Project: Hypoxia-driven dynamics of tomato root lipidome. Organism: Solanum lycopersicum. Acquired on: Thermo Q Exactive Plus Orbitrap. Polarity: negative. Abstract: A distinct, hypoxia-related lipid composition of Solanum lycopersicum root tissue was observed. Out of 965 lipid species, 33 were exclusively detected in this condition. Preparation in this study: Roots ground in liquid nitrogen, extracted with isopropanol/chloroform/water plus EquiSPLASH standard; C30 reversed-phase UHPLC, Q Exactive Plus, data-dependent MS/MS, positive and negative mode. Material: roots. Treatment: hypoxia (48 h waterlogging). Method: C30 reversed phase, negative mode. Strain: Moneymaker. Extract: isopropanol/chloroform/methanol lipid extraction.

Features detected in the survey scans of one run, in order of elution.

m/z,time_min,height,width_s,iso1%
643.1789,5.57,8.1e4,19,-
193.0375,5.57,8.0e4,73,-
260.9163,5.57,6.8e4,16,-
132.9792,5.57,6.1e4,25,-
158.9943,5.57,6.0e4,21,-
112.9884,5.60,1.2e5,33,-
116.8854,5.60,8.6e4,27,-
518.9155,5.60,8.0e4,22,-
112.9978,5.60,6.8e4,25,-
398.1566,5.60,6.0e4,8,-
115.9154,5.63,1.4e5,28,-
248.9604,5.63,1.4e5,25,-
408.1612,5.63,7.2e4,24,-
313.2388,5.65,2.1e5,27,27
113.0232,5.68,1.5e5,25,-
386.1406,5.71,1.9e5,9,26
903.5782,5.73,1.0e5,20,-
127.0389,5.73,8.5e4,134,-
143.9358,5.73,6.3e4,25,-
112.9883,5.76,1.0e5,22,-
144.9283,5.78,1.0e5,21,-
115.9605,5.84,1.3e5,23,-
341.2698,5.84,7.5e4,11,-
144.9163,5.86,1.1e5,30,-
190.9205,5.89,1.5e5,58,-
301.9042,5.89,1.1e5,45,-
299.2593,5.94,1.4e5,11,-
418.8765,5.97,1.6e5,50,-
457.3176,5.97,1.1e5,8,-
100.9246,5.99,5.3e5,17,-
173.9254,5.99,3.1e5,56,-
257.9086,5.99,1.8e5,53,-
163.9210,5.99,7.3e4,54,-
113.0234,6.04,1.2e5,9,-
116.9689,6.04,6.2e4,39,-
448.1562,6.06,7.2e4,31,-
115.9153,6.09,1.5e5,29,-
665.3583,6.11,1.2e5,9,35
130.9278,6.14,4.3e5,20,-
417.8760,6.14,4.1e5,58,-
304.8987,6.14,2.1e5,58,-
116.9314,6.17,9.2e4,73,-
116.8859,6.17,6.3e4,61,-
187.9260,6.19,8.5e4,58,-
193.9307,6.19,8.3e4,19,-
287.9038,6.19,7.0e4,56,-
144.9283,6.22,1.1e5,29,-
112.9882,6.22,1.0e5,56,-
552.3309,6.22,8.6e4,13,-
100.9246,6.25,5.4e5,17,10
299.7765,6.25,7.0e4,47,-
115.8784,6.27,1.2e5,47,-
144.9167,6.27,1.1e5,47,-
130.9278,6.30,4.3e5,33,-
438.1717,6.30,1.7e5,17,-
115.9152,6.30,1.5e5,21,-
127.0389,6.30,8.2e4,80,-
113.0232,6.33,1.2e5,8,-
393.1744,6.33,1.1e5,19,-
415.8816,6.33,7.8e4,55,-
116.9237,6.35,1.2e5,14,-
471.3328,6.35,9.2e4,29,32
115.9158,6.38,1.2e5,13,-
305.8971,6.38,6.3e4,54,-
213.9103,6.41,2.0e5,56,-
144.8655,6.41,7.8e4,28,-
201.8489,6.41,6.8e4,62,-
537.3069,6.41,6.5e4,10,-
419.8760,6.41,6.5e4,31,-
214.9089,6.41,6.1e4,59,-
144.9283,6.43,1.0e5,10,-
213.9183,6.43,7.9e4,47,-
179.8915,6.43,7.4e4,18,-
405.2684,6.43,6.1e4,10,-
293.8700,6.46,9.3e4,62,31
119.9307,6.46,5.9e4,33,-
299.2594,6.51,1.6e5,11,18
244.8487,6.51,1.3e5,45,-
116.9230,6.51,1.0e5,32,-
401.8811,6.51,6.3e4,48,-
144.9288,6.54,9.8e4,8,-
211.0794,6.56,1.9e5,20,14
113.0234,6.59,1.7e5,24,-
112.9802,6.59,1.2e5,27,-
190.9277,6.59,1.1e5,135,-
384.1614,6.59,7.6e4,19,-
115.9151,6.61,1.5e5,17,-
193.9308,6.61,7.8e4,73,-
159.9818,6.61,7.1e4,80,-
383.2595,6.64,1.7e5,25,38
156.8939,6.64,9.8e4,25,-
280.8984,6.64,9.6e4,30,-
512.1389,6.64,8.1e4,16,-
112.9978,6.64,7.3e4,25,-
371.2244,6.64,6.8e4,22,-
158.9852,6.64,6.3e4,18,-
510.9888,6.64,6.1e4,22,-
501.3142,6.67,3.0e5,17,37
158.9671,6.67,1.2e5,53,-
202.9391,6.67,7.0e4,41,-
546.9469,6.67,6.9e4,27,-
102.9365,6.67,6.6e4,66,-
544.9500,6.67,6.4e4,22,-
558.9657,6.67,6.2e4,21,-
158.9080,6.69,1.9e5,19,14
112.9884,6.69,1.2e5,37,-
491.7842,6.72,6.1e4,38,-
679.3743,6.75,1.1e5,11,52
260.9164,6.75,6.5e4,37,-
483.1959,6.75,6.1e4,21,-
158.9892,6.75,6.1e4,19,-
117.9238,6.77,2.4e5,46,-
471.3120,6.77,1.1e5,11,-
610.3910,6.80,5.4e5,10,42
353.1642,6.80,5.3e5,10,18
485.3488,6.80,4.8e5,24,33
201.8585,6.80,4.4e5,258,-
222.8779,6.80,3.7e5,18,-
371.1534,6.80,3.2e5,10,22
160.9346,6.80,2.5e5,19,-
220.8771,6.80,2.4e5,10,-
115.9237,6.80,2.0e5,75,-
219.8783,6.80,2.0e5,18,-
398.1616,6.80,2.0e5,18,17
190.8876,6.80,2.0e5,18,-
224.8801,6.80,1.8e5,16,-
332.8268,6.80,1.7e5,6,-
402.1613,6.80,1.6e5,11,-
159.8929,6.80,1.4e5,21,-
218.8776,6.80,1.4e5,8,-
294.9505,6.80,1.3e5,21,-
184.8891,6.80,1.3e5,10,-
188.8870,6.80,1.3e5,18,-
176.9124,6.80,1.3e5,11,-
116.9238,6.80,1.2e5,16,-
390.1272,6.80,1.1e5,10,-
162.9303,6.80,1.0e5,8,-
116.9314,6.80,1.0e5,95,-
427.1143,6.80,9.6e4,6,-
431.1131,6.80,9.6e4,8,-
192.8898,6.80,8.8e4,8,-
314.8611,6.80,8.6e4,24,-
116.9689,6.80,8.2e4,22,-
537.1230,6.80,7.6e4,6,-
320.8608,6.80,6.8e4,27,-
189.8883,6.80,6.7e4,21,-
432.1142,6.80,6.6e4,13,-
430.1136,6.80,6.5e4,16,-
183.8971,6.80,6.3e4,18,-
161.8930,6.80,6.1e4,10,-
301.2387,6.83,6.1e5,19,16
243.0519,6.83,3.9e5,10,14
341.8575,6.83,3.0e5,22,-
216.8792,6.83,2.3e5,8,-
159.0398,6.83,2.3e5,10,-
144.9587,6.83,1.7e5,22,-
221.8785,6.83,1.6e5,10,-
433.1133,6.83,1.5e5,6,-
343.8526,6.83,1.5e5,22,-
115.9601,6.83,1.4e5,11,-
643.1789,6.83,1.3e5,24,61
187.8882,6.83,1.1e5,18,-
553.0916,6.83,1.0e5,6,-
215.8455,6.83,9.9e4,10,-
115.9250,6.83,8.0e4,51,-
204.9399,6.83,7.6e4,51,-
403.1634,6.83,7.6e4,16,-
100.9447,6.83,7.4e4,18,-
456.8330,6.83,7.2e4,18,-
304.8318,6.83,6.8e4,14,-
340.9405,6.83,6.6e4,13,-
158.8923,6.83,6.3e4,10,-
124.9903,6.83,6.3e4,13,-
164.8946,6.83,6.3e4,14,-
186.8873,6.83,6.3e4,10,-
552.0930,6.83,5.9e4,16,-
248.9604,6.85,1.8e5,37,-
113.9876,6.91,5.0e5,210,-
112.9802,6.93,1.4e5,8,-
100.9246,6.99,4.6e5,13,-
114.9886,6.99,1.1e5,98,-
573.3799,6.99,9.4e4,13,34
159.0386,7.04,1.0e5,14,-
401.8811,7.04,6.1e4,44,-
397.1688,7.06,8.0e4,16,-
144.9287,7.06,7.0e4,21,-
281.2488,7.09,4.8e5,16,21
121.0282,7.09,3.4e5,393,-
540.1492,7.09,2.8e5,18,41
596.3939,7.09,2.4e5,22,44
379.1798,7.09,9.2e4,14,-
193.0377,7.09,8.8e4,102,-
613.3964,7.09,6.6e4,26,-
327.2544,7.12,3.2e5,16,22
424.1774,7.12,9.3e4,16,-
501.3712,7.12,8.6e4,22,-
410.1768,7.12,8.2e4,8,-
115.9151,7.20,1.8e5,46,-
144.9161,7.20,1.1e5,28,-
100.9246,7.22,5.8e5,11,-
210.9160,7.22,1.2e5,22,-
116.9236,7.22,1.1e5,41,-
301.9042,7.22,9.3e4,19,-
116.8859,7.22,6.6e4,46,-
257.9086,7.25,1.4e5,17,-
190.9206,7.25,1.3e5,24,-
781.4749,7.25,6.2e4,24,-
418.8765,7.28,1.4e5,20,29
146.9303,7.28,1.1e5,27,-
173.9254,7.30,2.1e5,19,-
101.9400,7.30,1.8e5,62,-
566.3469,7.30,8.4e4,11,-
287.9039,7.30,6.5e4,17,-
117.9238,7.32,2.0e5,30,-
305.8970,7.32,6.0e4,16,-
115.9609,7.35,1.2e5,33,-
213.9184,7.35,6.3e4,17,-
433.3327,7.38,7.9e4,19,-
173.0811,7.41,6.0e5,6,8
159.0653,7.41,3.6e5,6,-
117.0180,7.41,3.4e5,6,-
128.9274,7.41,2.8e5,14,-
137.0233,7.41,1.9e5,109,-
201.1127,7.41,1.4e5,6,-
228.8536,7.41,1.1e5,71,-
158.9894,7.41,8.8e4,17,-
112.9884,7.43,1.3e5,33,-
627.4119,7.43,1.2e5,19,42
100.9246,7.46,5.0e5,19,-
921.4903,7.46,9.7e4,11,45
294.9505,7.46,7.9e4,14,-
159.9818,7.46,6.3e4,10,-
416.1762,7.46,6.3e4,16,-
339.2332,7.48,5.5e5,22,-
112.9884,7.48,1.4e5,22,-
383.2596,7.48,1.1e5,22,-
525.3799,7.48,8.9e4,24,-
112.9446,7.51,1.1e5,19,-
437.2059,7.51,7.3e4,13,-
280.8985,7.54,7.1e4,14,-
132.9274,7.54,6.4e4,49,-
465.3048,7.59,1.8e5,10,26
113.0233,7.59,1.7e5,43,-
159.0395,7.59,1.4e5,18,-
269.2489,7.62,2.6e5,16,24
528.1491,7.62,2.4e5,18,45
158.9814,7.62,2.4e5,22,-
158.9690,7.62,1.9e5,24,-
315.2542,7.62,1.9e5,16,28
248.9604,7.62,1.4e5,21,-
144.9587,7.62,1.2e5,19,-
309.2075,7.62,1.2e5,21,-
385.1691,7.62,1.1e5,10,-
403.3069,7.62,9.7e4,16,-
367.1795,7.62,9.4e4,14,-
158.9834,7.62,8.9e4,32,-
412.1773,7.62,8.8e4,8,-
613.4326,7.62,6.4e4,22,-
158.9680,7.64,2.1e5,43,-
115.8781,7.64,1.2e5,19,-
211.0794,7.64,9.4e4,16,-
260.9053,7.64,7.1e4,35,-
112.9800,7.67,1.3e5,10,-
112.9886,7.67,1.2e5,22,-
482.3644,7.70,8.9e4,18,-
264.1970,7.70,6.5e4,16,-
144.9798,7.75,6.6e4,18,-
513.3798,7.78,1.5e5,24,32
341.2699,7.78,9.9e4,16,-
639.4484,7.78,6.1e4,18,-
116.9320,7.80,8.9e4,6,-
115.9154,7.83,1.8e5,37,-
101.9228,7.83,1.7e5,181,-
301.9042,7.83,8.4e4,72,-
605.4057,7.83,7.2e4,6,-
607.3856,7.86,1.6e5,11,47
115.9152,7.86,1.4e5,18,-
144.9283,7.86,1.0e5,18,-
148.9380,7.86,9.6e4,19,-
112.9977,7.86,6.2e4,16,-
440.1875,7.88,3.8e5,14,26
641.4279,7.88,3.0e5,10,41
395.1896,7.88,2.7e5,10,-
642.3471,7.88,1.8e5,8,32
158.9104,7.88,8.0e4,14,-
528.3699,7.88,7.6e4,8,-
295.2645,7.88,7.2e4,16,-
596.3575,7.88,6.7e4,8,-
554.1647,7.88,6.1e4,11,-
116.9238,7.94,1.4e5,35,-
116.9322,7.94,9.3e4,13,-
116.9685,7.94,6.9e4,118,-
112.9884,7.96,1.3e5,37,-
127.0389,7.96,6.8e4,62,-
162.0187,7.99,8.3e4,144,-
304.8988,8.01,1.9e5,75,-
257.9085,8.01,1.4e5,64,-
653.4282,8.01,6.2e4,16,-
144.9163,8.04,1.0e5,25,-
144.9788,8.09,7.1e4,57,-
606.4098,8.12,1.0e5,18,-
527.3957,8.15,1.1e5,11,-
610.4095,8.17,1.5e5,21,54
173.9254,8.20,2.0e5,70,-
627.4482,8.20,1.7e5,8,28
605.4063,8.23,2.6e5,19,-
101.9400,8.23,2.0e5,10,-
116.9238,8.23,1.4e5,21,-
112.9803,8.23,1.3e5,26,-
144.9282,8.23,1.1e5,27,-
116.9312,8.23,9.3e4,64,-
159.0415,8.23,7.6e4,30,-
159.9818,8.23,7.4e4,94,-
193.9308,8.23,6.7e4,38,-
119.9334,8.23,6.0e4,91,-
117.9238,8.25,2.2e5,146,-
144.8648,8.25,7.8e4,43,-
118.9256,8.28,4.2e5,233,-
112.9978,8.28,6.4e4,19,-
100.9246,8.31,5.4e5,19,-
130.9278,8.31,4.6e5,61,-
176.9125,8.31,3.7e5,6,-
707.4053,8.33,6.9e4,8,-
580.3625,8.36,4.7e5,13,29
792.4827,8.36,2.2e5,19,43
449.3640,8.39,1.7e5,11,37
144.9160,8.39,9.9e4,11,-
112.9976,8.39,6.2e4,18,-
101.9400,8.44,2.1e5,43,-
842.5539,8.44,7.0e4,29,-
923.5068,8.47,2.0e5,11,43
734.4773,8.47,1.8e5,8,43
825.4567,8.47,6.3e4,10,-
213.9184,8.47,6.2e4,57,-
514.3834,8.52,6.6e4,13,-
744.4829,8.55,7.8e4,13,47
114.9886,8.57,1.0e5,43,-
641.4640,8.60,3.1e5,8,50
112.9882,8.60,1.4e5,37,-
840.5403,8.60,1.1e5,26,45
144.9283,8.60,9.9e4,22,-
327.2908,8.63,3.9e5,13,20
144.9797,8.63,6.6e4,18,-
513.3798,8.65,1.6e5,16,-
176.9125,8.68,5.5e5,6,-
704.4299,8.68,1.5e5,11,47
567.3670,8.68,1.3e5,10,36
193.9308,8.68,6.2e4,19,-
132.9274,8.68,6.0e4,34,-
461.3641,8.71,1.7e5,14,29
116.9238,8.73,1.1e5,10,-
399.3482,8.79,1.9e5,13,29
112.9803,8.79,1.4e5,38,-
115.9610,8.79,1.0e5,10,-
144.9163,8.79,9.5e4,21,-
752.4877,8.79,6.8e4,24,-
144.9798,8.79,6.4e4,10,-
695.4747,8.81,1.0e5,16,-
146.9379,8.81,9.9e4,72,-
248.9604,8.84,1.1e5,13,-
159.0413,8.84,9.7e4,10,-
158.9677,8.87,2.1e5,29,-
115.9152,8.87,1.6e5,14,-
115.9158,8.87,1.4e5,11,-
158.9099,8.87,1.3e5,8,-
330.8573,8.87,1.3e5,53,-
112.9457,8.87,1.2e5,14,-
639.4483,8.87,8.7e4,16,-
116.8864,8.87,7.0e4,16,-
294.9506,8.87,6.4e4,13,-
426.1931,8.87,6.0e4,11,-
130.9278,8.89,4.1e5,27,-
160.9174,8.89,2.9e5,206,-
226.9782,8.89,2.8e5,149,-
542.1649,8.89,2.1e5,11,48
102.9306,8.89,2.1e5,81,-
329.2701,8.89,1.5e5,16,-
116.9237,8.89,1.1e5,14,-
794.4985,8.89,1.1e5,14,44
332.8554,8.89,8.3e4,26,-
113.0234,8.92,1.8e5,16,-
274.8960,8.92,1.5e5,214,-
112.9806,8.92,1.5e5,44,-
115.9599,8.92,1.2e5,18,-
527.3956,8.95,4.6e5,21,38
112.9881,8.95,1.7e5,46,-
334.8549,8.95,1.6e5,22,-
158.9680,8.95,1.4e5,40,-
159.0397,8.95,1.3e5,16,-
242.9058,8.95,1.1e5,16,-
399.1844,8.95,6.5e4,13,-
132.9282,8.95,6.1e4,10,-
593.4064,8.97,2.5e5,8,37
336.8559,8.97,2.1e5,69,14
283.2645,8.97,1.9e5,14,18
333.8562,8.97,1.3e5,78,-
335.8563,8.97,8.7e4,29,-
192.8898,8.97,7.4e4,14,-
643.1789,9.00,1.7e5,41,62
188.8870,9.00,1.2e5,19,-
